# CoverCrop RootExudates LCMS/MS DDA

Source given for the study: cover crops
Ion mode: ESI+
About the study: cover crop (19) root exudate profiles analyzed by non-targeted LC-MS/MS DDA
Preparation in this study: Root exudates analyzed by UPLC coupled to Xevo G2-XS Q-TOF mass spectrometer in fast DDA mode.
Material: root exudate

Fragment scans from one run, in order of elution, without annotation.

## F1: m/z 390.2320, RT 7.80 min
372.2799 = 368
372.2570 = 516
366.4092 = 421
349.1683 = 431
343.0316 = 263
330.1585 = 263
293.2061 = 1000
285.0953 = 621
273.1550 = 274
261.8611 = 263
260.1796 = 316
247.1423 = 253
189.1247 = 305
176.0691 = 263
161.1056 = 600
144.0954 = 400
126.0596 = 326
100.1112 = 410

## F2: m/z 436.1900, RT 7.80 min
419.2755 = 1000
419.2537 = 490
397.2066 = 549
382.9243 = 490
379.2507 = 432
368.9929 = 510
328.1739 = 530
306.8554 = 588
304.0675 = 628
283.0981 = 490
279.2355 = 608
254.9690 = 432
252.2013 = 490
222.0377 = 549
189.0255 = 608
152.1104 = 569
149.1060 = 824
140.0816 = 824

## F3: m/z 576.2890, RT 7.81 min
559.4118 = 267
535.2905 = 556
518.3107 = 256
505.3301 = 1000
491.2762 = 311
472.8604 = 1000
468.2552 = 322
385.2549 = 311
382.0947 = 322
381.1604 = 267
374.0556 = 267
302.1025 = 422
300.1347 = 333
295.1356 = 322
232.9981 = 322
189.0628 = 267
121.1071 = 467
112.1174 = 333

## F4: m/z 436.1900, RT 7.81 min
436.1948 = 666
419.3144 = 368
419.2795 = 509
395.2385 = 368
379.2555 = 540
348.2203 = 1000
331.1464 = 368
308.8428 = 342
296.1457 = 342
294.1860 = 395
292.1901 = 342
278.2580 = 513
273.1292 = 355
266.1403 = 605
211.1365 = 329
207.1153 = 382
119.0752 = 526
112.0107 = 342

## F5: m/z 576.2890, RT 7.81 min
576.2824 = 1000
540.2986 = 318
506.2040 = 153
479.2089 = 147
458.0253 = 294
402.1427 = 190
401.1352 = 324
391.1834 = 171
349.1444 = 190
323.9962 = 318
320.2289 = 159
305.1840 = 202
303.7238 = 190
302.0640 = 171
197.0480 = 214
149.0996 = 190
117.0606 = 177
106.0714 = 183

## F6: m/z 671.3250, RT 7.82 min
671.3328 = 46
636.3598 = 45
631.2570 = 180
497.2254 = 54
444.7038 = 47
400.2149 = 75
400.2010 = 43
400.1834 = 76
399.1998 = 1000
355.4215 = 85
353.1803 = 47
327.1393 = 54
301.0769 = 65
295.1286 = 77

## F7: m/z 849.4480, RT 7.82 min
849.4500 = 1000
839.5142 = 86
831.2554 = 37
823.7764 = 29
809.2641 = 30
803.1342 = 28
767.9500 = 28
749.0550 = 38
724.8765 = 37
722.1726 = 92
667.3365 = 34
650.3508 = 30
599.6735 = 75
599.3333 = 27
581.2172 = 45
578.2666 = 27
471.1536 = 29
373.2628 = 28

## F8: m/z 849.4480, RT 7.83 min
849.4477 = 1000
818.3179 = 32
808.4322 = 30
791.8796 = 43
783.4629 = 37
782.3343 = 43
775.4165 = 30
752.7084 = 32
736.9624 = 38
725.4039 = 37
704.2673 = 34
697.1214 = 56
649.6270 = 37
638.2024 = 27
567.2850 = 58
472.1355 = 49
442.8817 = 36
99.0536 = 30

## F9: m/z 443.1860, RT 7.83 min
433.7887 = 658
426.2726 = 878
361.2540 = 829
345.1993 = 732
340.1499 = 805
332.3064 = 658
308.8155 = 561
296.1765 = 634
295.1577 = 609
289.1166 = 951
264.1582 = 805
262.1433 = 658
262.1307 = 1000
224.1355 = 829
184.8081 = 561
133.0878 = 536
123.0789 = 609
108.0550 = 585

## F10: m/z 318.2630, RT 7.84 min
301.2329 = 99
279.0880 = 182
277.1598 = 72
271.2837 = 377
270.2794 = 1000
261.1478 = 148
261.1386 = 97
261.1242 = 61
232.1286 = 112
231.8655 = 58
189.1438 = 81
135.1183 = 115
109.1105 = 177
97.1072 = 74
95.0855 = 56
88.0774 = 130
81.0681 = 56
58.0675 = 110

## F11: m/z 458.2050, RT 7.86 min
441.2379 = 479
427.2569 = 383
423.3364 = 682
401.1621 = 551
377.1705 = 838
359.1709 = 563
355.2235 = 287
350.0688 = 575
347.6664 = 359
302.1220 = 359
299.1563 = 359
289.1243 = 1000
289.1088 = 610
243.0870 = 299
233.0720 = 275
226.1031 = 275
186.1537 = 323
83.9704 = 299

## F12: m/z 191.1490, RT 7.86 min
151.0540 = 314
150.0411 = 112
135.1161 = 268
134.1150 = 186
133.1002 = 421
121.1059 = 380
119.0859 = 1000
110.0101 = 175
107.0852 = 290
106.0779 = 145
105.0703 = 880
103.0542 = 93
93.0632 = 112
91.0609 = 207
91.0536 = 369
79.0552 = 145
68.9852 = 137
66.0190 = 128

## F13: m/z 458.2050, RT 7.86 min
426.3691 = 157
418.2280 = 183
413.2874 = 149
380.2374 = 144
355.0645 = 234
340.8135 = 123
336.0918 = 127
335.1098 = 127
314.2706 = 132
292.1546 = 144
289.1179 = 1000
235.1272 = 166
233.0747 = 102
209.0797 = 140
178.1573 = 123
175.1154 = 115
159.1275 = 153
157.1189 = 102

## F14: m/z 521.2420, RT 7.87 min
513.2745 = 461
512.7729 = 450
512.7564 = 1000
512.2476 = 439
499.2679 = 582
492.7721 = 373
492.7383 = 461
492.2596 = 560
492.2350 = 922
453.1861 = 373
433.1879 = 428
352.2462 = 318
309.0389 = 329
295.1324 = 373
250.1820 = 340
241.0859 = 340
189.1124 = 318
189.0968 = 527

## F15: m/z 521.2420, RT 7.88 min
521.2371 = 1000
513.2597 = 158
512.7599 = 305
512.2578 = 396
493.2610 = 181
492.2392 = 978
475.1458 = 158
458.2087 = 136
439.8184 = 164
424.9510 = 136
423.2307 = 136
403.2398 = 192
398.1347 = 209
388.1787 = 226
348.1594 = 136
334.2064 = 141
326.0691 = 153
209.1208 = 170

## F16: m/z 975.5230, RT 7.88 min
975.5164 = 1000
958.5243 = 44
944.2036 = 41
930.8597 = 29
927.7506 = 35
880.0233 = 31
871.9908 = 41
795.0082 = 44
792.7145 = 56
783.4039 = 51
698.0606 = 32
651.6232 = 29
647.2847 = 60
622.8713 = 29
503.2161 = 45
460.1516 = 35
276.1006 = 29
272.0852 = 28

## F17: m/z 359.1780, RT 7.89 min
359.1786 = 120
289.1683 = 54
261.2025 = 62
237.1761 = 52
235.8916 = 49
219.1338 = 58
218.8521 = 68
191.8632 = 54
185.0962 = 49
185.0782 = 78
183.0628 = 103
139.0033 = 1000
129.0230 = 130
129.0151 = 389
123.0552 = 82
112.1197 = 74
111.0064 = 112
110.0689 = 83

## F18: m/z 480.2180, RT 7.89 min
471.2757 = 415
439.1983 = 369
434.2358 = 415
404.2457 = 338
399.1883 = 431
381.1479 = 492
370.0746 = 477
363.1299 = 1000
356.8315 = 369
350.2434 = 354
324.1890 = 354
319.0261 = 400
251.1583 = 600
235.1058 = 354
207.9914 = 308
112.1123 = 354
100.1101 = 323
94.0445 = 861

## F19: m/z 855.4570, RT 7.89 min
855.4509 = 1000
839.4615 = 50
820.8325 = 38
807.0597 = 52
782.6752 = 32
774.9293 = 26
751.1183 = 26
745.0078 = 27
732.9750 = 38
732.9286 = 27
633.2364 = 31
605.3604 = 59
583.2505 = 53
547.3359 = 28
529.2680 = 56
511.1422 = 34
435.0475 = 30
245.2249 = 31

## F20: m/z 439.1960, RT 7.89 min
439.1940 = 116
403.2491 = 138
399.2022 = 1000
399.1620 = 147
366.7263 = 141
312.1404 = 165
264.0940 = 86
261.1292 = 89
235.1820 = 83
225.0778 = 132
203.1114 = 80
198.9410 = 144
175.0965 = 83
170.0621 = 119
150.0918 = 83
149.1439 = 159
94.0666 = 86
89.0596 = 150

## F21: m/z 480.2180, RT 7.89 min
452.8035 = 429
438.0708 = 429
420.2365 = 714
380.2313 = 536
351.0846 = 429
348.1714 = 464
341.6588 = 1000
324.1644 = 643
298.0805 = 411
293.1557 = 643
288.1483 = 447
263.2409 = 554
221.1406 = 411
209.0890 = 429
201.1185 = 732
177.1265 = 482
133.0958 = 554
123.0467 = 690

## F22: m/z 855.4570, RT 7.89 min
855.4539 = 1000
838.2189 = 26
816.1178 = 20
810.4432 = 61
769.9397 = 21
757.4611 = 21
744.7775 = 40
738.3948 = 20
695.1547 = 26
681.5952 = 26
639.0949 = 21
630.3671 = 21
623.4058 = 21
614.3096 = 34
606.0397 = 20
492.3257 = 43
374.1533 = 57
154.1550 = 22

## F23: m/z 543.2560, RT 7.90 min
534.7966 = 306
534.2883 = 1000
515.2689 = 901
514.2747 = 545
514.2471 = 893
502.1310 = 273
459.7544 = 273
454.2749 = 248
439.1084 = 264
424.2281 = 240
375.1354 = 289
374.2500 = 248
369.2145 = 231
280.0969 = 273
272.1730 = 281
263.1610 = 314
217.1077 = 612
64.9823 = 223

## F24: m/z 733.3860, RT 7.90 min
733.3902 = 1000
712.8388 = 38
692.9833 = 33
676.2224 = 37
675.3218 = 42
671.7601 = 30
651.9954 = 48
651.3380 = 73
612.0093 = 30
578.5349 = 34
574.3312 = 56
563.4579 = 45
530.2856 = 46
406.2989 = 33
356.1974 = 76
261.0159 = 67
252.0831 = 33
98.0973 = 41

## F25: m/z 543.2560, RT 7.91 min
535.2900 = 163
534.7799 = 163
534.2766 = 1000
515.2640 = 217
514.2579 = 198
499.2912 = 336
499.2056 = 173
487.2311 = 129
428.1931 = 124
424.2808 = 138
377.1776 = 232
251.1493 = 168
223.1727 = 262
199.1290 = 124
181.0798 = 124
163.0648 = 119
126.0579 = 124
124.0768 = 183

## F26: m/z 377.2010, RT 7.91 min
360.2218 = 228
359.2191 = 169
320.1911 = 70
319.2019 = 292
319.1887 = 1000
317.1680 = 174
296.1339 = 68
295.2477 = 118
295.1331 = 425
261.1555 = 149
223.1402 = 90
222.1762 = 73
210.1977 = 93
207.0383 = 107
203.1075 = 76
197.1363 = 129
155.0910 = 138
107.0929 = 70

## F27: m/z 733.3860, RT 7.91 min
727.7146 = 628
711.8881 = 535
709.3358 = 698
706.3677 = 558
701.8399 = 558
692.2630 = 698
689.9105 = 581
685.0397 = 721
652.0024 = 581
615.3646 = 837
611.3654 = 721
594.8944 = 1000
584.8704 = 675
584.2744 = 837
534.1245 = 675
474.0782 = 535
406.1237 = 628
283.0037 = 581

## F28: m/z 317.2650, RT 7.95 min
236.2234 = 100
235.2170 = 800
154.1417 = 59
153.1393 = 1000

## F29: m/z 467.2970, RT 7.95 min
410.1550 = 275
409.3574 = 336
398.3268 = 846
387.1648 = 265
378.6908 = 316
368.1214 = 265
351.1551 = 357
349.4312 = 306
342.2081 = 439
331.1918 = 643
319.2414 = 653
281.1783 = 296
247.1230 = 530
239.0784 = 571
216.0376 = 296
166.9760 = 296
101.0645 = 1000
101.0576 = 489

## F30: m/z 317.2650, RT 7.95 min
236.2173 = 53
235.2168 = 751
154.1420 = 60
153.1388 = 1000
